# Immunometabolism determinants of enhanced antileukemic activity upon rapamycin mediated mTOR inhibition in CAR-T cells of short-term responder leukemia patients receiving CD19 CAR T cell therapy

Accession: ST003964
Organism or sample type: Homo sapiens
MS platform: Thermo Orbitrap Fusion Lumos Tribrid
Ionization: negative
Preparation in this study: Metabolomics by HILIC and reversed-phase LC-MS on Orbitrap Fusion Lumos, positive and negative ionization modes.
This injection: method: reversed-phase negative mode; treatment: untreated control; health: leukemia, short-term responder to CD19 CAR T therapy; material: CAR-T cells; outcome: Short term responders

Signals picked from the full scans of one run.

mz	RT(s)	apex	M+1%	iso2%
392.005	960	2.2e5	-	-
533.042	961	5.8e5	-	-
152.997	961	4.7e5	-	-
186.999	961	3.8e5	-	-
693.036	961	3.4e5	-	-
591.028	961	2.8e5	-	-
441.037	961	2.7e5	-	-
495.046	961	2.2e5	-	-
361.030	961	2.2e5	-	-
315.027	961	2.1e5	-	-
176.998	961	6.1e5	-	-
561.037	961	6.1e5	-	-
761.024	961	2.6e5	-	-
201.077	961	2.3e5	-	-
306.982	962	3.5e5	-	-
173.003	962	3.2e5	-	-
439.380	962	2.3e5	-	-
182.985	962	2.3e5	-	-
223.020	963	4.6e5	-	-
205.009	963	4.0e5	-	-
477.344	963	3.4e5	-	-
263.012	963	3.3e5	-	-
224.997	963	2.7e5	-	-
599.015	963	2.4e5	-	-
275.012	963	2.1e5	-	-
651.027	964	4.1e5	-	-
257.004	964	3.6e5	-	-
637.011	964	3.5e5	-	-
775.038	964	2.9e5	-	-
185.003	964	2.3e5	-	-
659.036	964	2.2e5	-	-
508.986	964	2.1e5	-	-
188.998	965	4.4e5	-	-
154.993	965	3.0e5	-	-
423.027	965	2.3e5	-	-
747.043	965	2.1e5	-	-
493.049	965	3.1e5	-	-
503.034	965	2.6e5	-	-
285.016	967	3.0e5	-	-
406.020	967	2.6e5	-	-
209.004	968	7.5e5	-	-
675.046	968	3.0e5	-	-
317.023	968	2.8e5	-	-
142.993	968	2.7e5	-	-
697.047	968	2.6e5	-	-
261.016	968	1.9e5	-	-
757.047	969	2.2e5	-	-
525.037	969	2.2e5	-	-
629.024	970	4.9e5	-	-
733.029	970	2.6e5	-	-
277.010	970	2.5e5	-	-
180.989	970	2.1e5	-	-
253.010	971	3.3e5	-	-
665.006	971	2.7e5	-	-
587.036	971	2.5e5	-	-
547.058	971	2.5e5	-	-
515.033	971	2.5e5	-	-
729.018	972	3.5e5	-	-
509.421	972	2.4e5	-	-
390.984	972	2.3e5	-	-
383.032	972	1.9e5	-	-
270.981	973	3.8e5	-	-
178.993	973	2.9e5	-	-
334.977	973	2.1e5	-	-
254.986	973	6.4e5	-	-
338.989	973	6.2e5	-	-
164.997	973	2.7e5	-	-
356.980	973	2.4e5	-	-
486.984	973	2.4e5	-	-
236.979	974	2.2e5	-	-
536.999	977	2.6e5	-	-
575.053	978	2.1e5	-	-
591.049	978	1.9e5	-	-
466.021	978	1.9e5	-	-
475.377	978	1.9e5	-	-
635.016	979	3.3e5	-	-
575.035	979	2.4e5	-	-
416.981	979	2.3e5	-	-
523.040	979	2.3e5	-	-
515.034	979	2.2e5	-	-
423.027	979	2.1e5	-	-
591.572	980	2.6e5	-	-
657.019	981	2.8e5	-	-
286.976	981	2.1e5	-	-
359.998	981	2.0e5	-	-
165.041	982	4.7e5	-	-
327.025	982	2.1e5	-	-
474.983	982	1.9e5	-	-
313.079	982	5.5e5	-	-
655.159	982	5.0e5	-	-
258.981	982	4.4e5	-	-
190.994	982	3.7e5	-	-
239.060	982	2.6e5	-	-
747.042	982	2.2e5	-	-
282.981	983	4.1e5	-	-
574.996	983	2.4e5	-	-
569.005	983	2.2e5	-	-
591.028	983	1.8e5	-	-
309.174	983	4.6e5	-	-
677.026	984	2.5e5	-	-
441.037	984	2.4e5	-	-
530.990	985	2.3e5	-	-
224.997	985	2.1e5	-	-
423.027	985	2.1e5	-	-
579.009	986	3.1e5	-	-
180.989	986	2.4e5	-	-
238.072	986	3.0e5	-	-
406.020	986	2.2e5	-	-
334.977	986	2.2e5	-	-
497.421	987	2.4e5	-	-
171.007	988	2.3e5	-	-
531.046	988	2.2e5	-	-
632.999	988	2.1e5	-	-
584.999	989	2.1e5	-	-
667.022	989	2.6e5	-	-
441.037	989	2.5e5	-	-
462.984	989	2.4e5	-	-
765.034	989	2.3e5	-	-
341.022	989	2.3e5	-	-
683.032	990	3.4e5	-	-
310.995	990	4.8e5	-	-
128.997	990	3.5e5	-	-
639.029	990	2.8e5	-	-
286.976	991	6.9e5	-	-
427.003	991	6.4e5	-	-
400.988	991	4.3e5	-	-
524.999	991	4.2e5	-	-
572.999	991	3.8e5	-	-
551.015	991	3.8e5	-	-
244.985	991	3.4e5	-	-
589.012	991	3.4e5	-	-
433.030	991	3.3e5	-	-
697.012	991	2.9e5	-	-
541.050	991	2.4e5	-	-
277.010	991	2.2e5	-	-
793.029	991	2.0e5	-	-
144.992	992	7.2e5	-	-
394.996	992	5.7e5	-	-
483.045	992	5.3e5	-	-
326.188	992	5.2e5	-	-
679.021	992	4.6e5	-	-
218.988	992	4.6e5	-	-
535.002	992	4.1e5	-	-
669.017	992	4.0e5	-	-
607.022	992	3.9e5	-	-
538.996	992	3.7e5	-	-
518.989	992	3.6e5	-	-
494.990	992	3.6e5	-	-
711.027	992	3.4e5	-	-
645.019	992	3.2e5	-	-
390.984	992	2.6e5	-	-
571.041	992	2.4e5	-	-
474.984	992	2.4e5	-	-
747.042	992	2.4e5	-	-
548.999	992	4.2e5	-	-
743.032	992	3.3e5	-	-
503.034	992	2.3e5	-	-
266.987	993	5.9e5	-	-
362.989	993	4.8e5	-	-
422.991	993	3.8e5	-	-
236.979	993	2.5e5	-	-
146.987	993	4.1e5	-	-
605.026	993	3.5e5	-	-
356.979	993	3.4e5	-	-
504.993	993	3.0e5	-	-
609.018	993	2.8e5	-	-
555.008	994	5.9e5	-	-
559.021	994	4.7e5	-	-
545.005	994	4.3e5	-	-
547.002	994	3.8e5	-	-
560.999	994	3.6e5	-	-
414.984	994	3.6e5	-	-
565.031	994	2.5e5	-	-
354.983	994	7.4e5	-	-
396.993	994	6.6e5	-	-
194.988	994	4.8e5	-	-
404.981	994	4.6e5	-	-
359.013	994	4.6e5	-	-
340.985	994	4.5e5	-	-
364.986	994	4.4e5	-	-
514.996	994	3.8e5	-	-
297.153	994	3.8e5	-	-
378.983	994	3.5e5	-	-
412.987	994	3.5e5	-	-
775.038	994	2.9e5	-	-
212.998	994	2.8e5	-	-
443.033	994	2.8e5	-	-
496.987	994	2.7e5	-	-
595.002	994	2.5e5	-	-
452.981	994	2.2e5	-	-
428.999	995	7.2e5	-	-
466.996	995	7.1e5	-	-
565.011	995	6.7e5	-	-
345.016	995	6.5e5	-	-
545.025	995	6.3e5	-	-
521.006	995	6.3e5	-	-
467.034	995	5.8e5	-	-
290.988	995	5.8e5	-	-
458.990	995	5.0e5	-	-
577.032	995	4.6e5	-	-
